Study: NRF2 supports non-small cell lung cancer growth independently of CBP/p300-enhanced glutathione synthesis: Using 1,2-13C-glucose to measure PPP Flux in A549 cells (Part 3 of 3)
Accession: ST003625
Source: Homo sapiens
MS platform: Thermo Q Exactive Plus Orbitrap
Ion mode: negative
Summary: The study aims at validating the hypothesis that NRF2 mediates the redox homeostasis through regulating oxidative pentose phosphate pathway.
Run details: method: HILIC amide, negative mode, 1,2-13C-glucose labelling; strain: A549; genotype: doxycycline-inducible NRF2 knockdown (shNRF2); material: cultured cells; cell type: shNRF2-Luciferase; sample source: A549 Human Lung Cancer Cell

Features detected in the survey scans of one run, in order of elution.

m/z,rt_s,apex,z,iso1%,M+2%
115.920,8,3.3e5,-,-,-
66.009,8,3.2e5,-,-,-
98.024,9,2.4e6,1,6,-
95.024,9,5.7e5,-,-,-
86.023,9,5.0e5,-,-,-
96.008,9,4.5e5,-,-,-
116.933,9,6.9e5,-,-,-
156.990,9,6.1e5,-,-,-
83.024,9,5.1e5,-,-,-
132.867,9,3.6e5,-,-,-
134.046,9,2.2e6,-,-,-
127.000,9,9.9e5,1,4,-
101.060,9,9.2e5,-,-,-
257.939,9,9.0e5,-,-,-
337.906,9,9.0e5,-,-,-
339.904,9,4.2e5,-,-,-
112.998,9,3.6e5,-,-,-
73.028,9,1.1e6,-,-,-
60.017,9,4.0e5,-,-,-
99.019,9,3.5e5,-,-,-
73.028,10,1.1e6,1,4,-
179.037,10,3.5e5,1,17,-
160.911,10,1.8e6,-,-,-
101.060,10,1.0e6,1,7,-
248.986,10,5.4e5,-,-,-
117.927,11,7.7e5,-,-,-
115.039,11,5.1e5,1,10,-
134.046,11,2.4e6,-,-,-
194.905,11,1.5e6,-,-,-
135.970,11,7.6e5,-,-,-
72.008,11,4.6e5,-,-,-
155.001,11,2.1e6,-,-,-
119.016,11,9.4e5,-,-,-
87.044,11,8.6e5,1,8,-
129.091,11,8.0e5,-,-,-
248.962,12,5.2e5,-,-,-
248.846,12,3.5e5,-,-,-
143.107,12,6.7e5,-,-,-
129.055,12,3.9e5,-,-,-
119.034,13,3.9e5,-,-,-
65.013,14,1.3e6,-,-,-
101.060,14,8.8e5,-,-,-
98.023,14,1.2e6,-,-,-
134.046,15,2.5e6,1,9,3
115.075,15,9.6e5,-,-,-
117.927,15,7.7e5,-,-,-
249.100,15,3.5e5,-,-,-
115.039,15,5.0e5,-,-,-
134.046,16,2.5e6,-,-,-
69.008,16,5.0e5,-,-,-
119.034,16,4.4e5,-,-,-
165.018,17,9.1e5,-,-,-
116.933,18,4.5e5,-,-,-
65.013,18,2.5e6,-,-,-
82.953,19,9.7e5,-,-,-
134.046,20,2.4e6,-,-,-
401.078,20,1.4e6,-,-,-
248.846,20,3.5e5,-,-,-
61.017,21,4.8e6,-,-,-
116.933,21,4.0e5,-,-,-
65.013,21,2.6e6,-,-,-
134.046,21,2.4e6,-,-,-
135.970,22,8.5e5,-,-,-
61.017,23,4.9e6,-,-,-
65.013,24,2.7e6,-,-,-
249.100,24,3.4e5,-,-,-
160.911,24,1.8e6,-,-,-
134.046,24,2.4e6,-,-,-
82.953,24,9.7e5,-,-,-
429.073,25,4.6e5,-,-,-
61.017,26,4.9e6,-,-,-
248.846,26,3.5e5,-,-,-
65.013,26,2.8e6,-,-,-
402.081,27,3.6e5,-,-,-
116.933,27,3.9e5,-,-,-
119.034,28,4.2e5,-,-,-
134.046,28,2.5e6,-,-,-
65.013,28,2.9e6,-,-,-
61.017,30,5.1e6,-,-,-
232.924,30,5.1e5,-,-,-
61.017,30,4.9e6,-,-,-
158.911,30,2.0e6,-,-,-
208.934,30,6.8e5,-,-,-
116.933,30,3.6e5,-,-,-
119.016,31,8.6e5,-,-,-
119.034,31,3.5e5,-,-,-
160.911,31,1.8e6,-,-,-
249.100,31,3.7e5,-,-,-
239.077,32,3.7e5,-,-,-
117.927,33,8.3e5,1,9,-
65.013,33,2.4e6,-,-,-
134.046,33,2.5e6,-,-,-
155.001,33,2.3e6,-,-,-
119.946,33,4.8e5,-,-,-
117.927,34,8.0e5,-,-,-
116.933,34,3.9e5,-,-,-
127.000,34,9.6e5,1,4,-
119.016,34,8.6e5,-,-,-
65.013,35,2.6e6,-,-,-
119.034,35,3.9e5,-,-,-
248.846,35,3.6e5,-,-,-
82.953,36,1.0e6,-,-,-
98.023,37,5.9e5,-,-,-
119.034,38,4.1e5,-,-,-
116.933,38,3.4e5,-,-,-
65.013,38,2.4e6,-,-,-
172.957,39,1.0e6,-,-,-
61.017,40,5.1e6,-,-,-
134.046,40,2.2e6,-,-,-
135.970,41,9.1e5,-,-,-
114.933,41,3.9e5,-,-,-
116.933,41,3.4e5,-,-,-
82.953,41,9.8e5,-,-,-
305.082,41,7.1e5,1,22,-
249.100,42,3.5e5,-,-,-
134.046,42,2.2e6,-,-,-
119.016,42,9.2e5,-,-,-
117.928,42,7.6e5,-,-,-
61.017,42,4.8e6,-,-,-
65.013,43,3.1e6,-,-,-
119.034,43,3.9e5,-,-,-
121.028,44,8.5e5,1,8,-
213.055,44,6.4e5,1,12,-
61.017,44,4.8e6,-,-,-
135.970,46,8.4e5,-,-,-
134.046,46,2.2e6,-,-,-
160.911,47,1.8e6,-,-,-
347.044,47,6.1e5,-,-,-
115.039,47,4.0e5,-,-,-
119.946,47,4.6e5,-,-,-
61.017,48,4.8e6,-,-,-
117.928,48,8.1e5,-,-,-
119.016,49,8.3e5,-,-,-
155.001,49,2.0e6,-,-,-
90.009,49,8.3e5,-,-,-
473.283,50,3.4e5,1,35,-
570.260,50,6.7e5,1,33,-
98.948,50,3.7e5,-,-,-
293.180,50,5.2e5,-,-,-
132.019,51,3.6e5,-,-,-
265.148,51,2.4e6,1,12,5
94.003,51,9.5e5,-,-,-
339.200,51,5.5e5,1,20,-
325.184,51,1.8e6,1,18,5
87.002,51,1.4e6,-,-,-
312.172,51,4.4e5,-,-,-
93.008,52,2.6e6,-,-,-
65.013,52,2.6e6,-,-,-
311.169,52,2.4e6,-,-,-
297.153,52,1.4e6,1,17,5
209.085,52,4.9e5,-,-,-
86.006,52,3.3e5,-,-,-
187.006,52,3.2e5,-,-,-
212.979,52,2.4e6,-,-,-
229.017,52,3.5e5,-,-,-
119.024,53,4.0e5,-,-,-
172.991,53,4.3e5,-,-,-
107.024,53,5.4e5,-,-,-
215.001,54,2.7e6,1,9,5
341.179,54,4.7e5,-,-,-
271.028,54,4.3e5,-,-,-
182.009,54,1.1e6,1,10,-
66.008,54,7.9e5,-,-,-
135.970,54,4.3e6,1,3,5
327.164,55,7.0e5,1,18,-
367.358,55,4.4e5,1,29,-
209.004,55,3.7e5,-,-,-
251.096,55,6.9e5,1,10,-
318.905,55,6.1e5,-,-,-
144.991,56,6.4e5,-,-,-
213.963,56,4.5e5,-,-,-
148.905,56,4.0e5,-,-,-
320.902,56,3.5e5,-,-,-
112.985,56,3.2e6,-,-,-
92.994,56,5.5e5,-,-,-
162.902,56,5.3e5,-,-,-
316.908,56,5.3e5,-,-,-
249.153,56,4.4e5,-,-,-
248.847,56,3.3e5,-,-,-
164.899,56,3.3e5,-,-,-
146.907,56,2.3e6,-,-,-
148.906,56,1.0e6,-,-,-
171.138,56,4.5e5,-,-,-
154.941,56,3.5e5,-,-,-
237.839,57,4.5e5,-,-,-
119.016,57,8.6e5,-,-,-
235.841,57,4.3e5,-,-,-
176.997,57,3.4e5,-,-,-
227.038,57,8.6e5,-,-,-
269.131,57,7.1e5,1,15,-
303.766,57,4.6e5,-,-,-
434.266,57,4.6e5,1,27,-
437.803,57,4.2e5,-,-,-
214.144,57,3.5e5,-,-,-
214.832,58,1.7e6,-,-,-
212.834,58,1.5e6,-,-,-
374.245,58,1.0e6,1,21,-
103.955,58,8.1e5,-,-,-
68.994,58,6.3e5,-,-,-
108.019,58,4.5e5,-,-,-
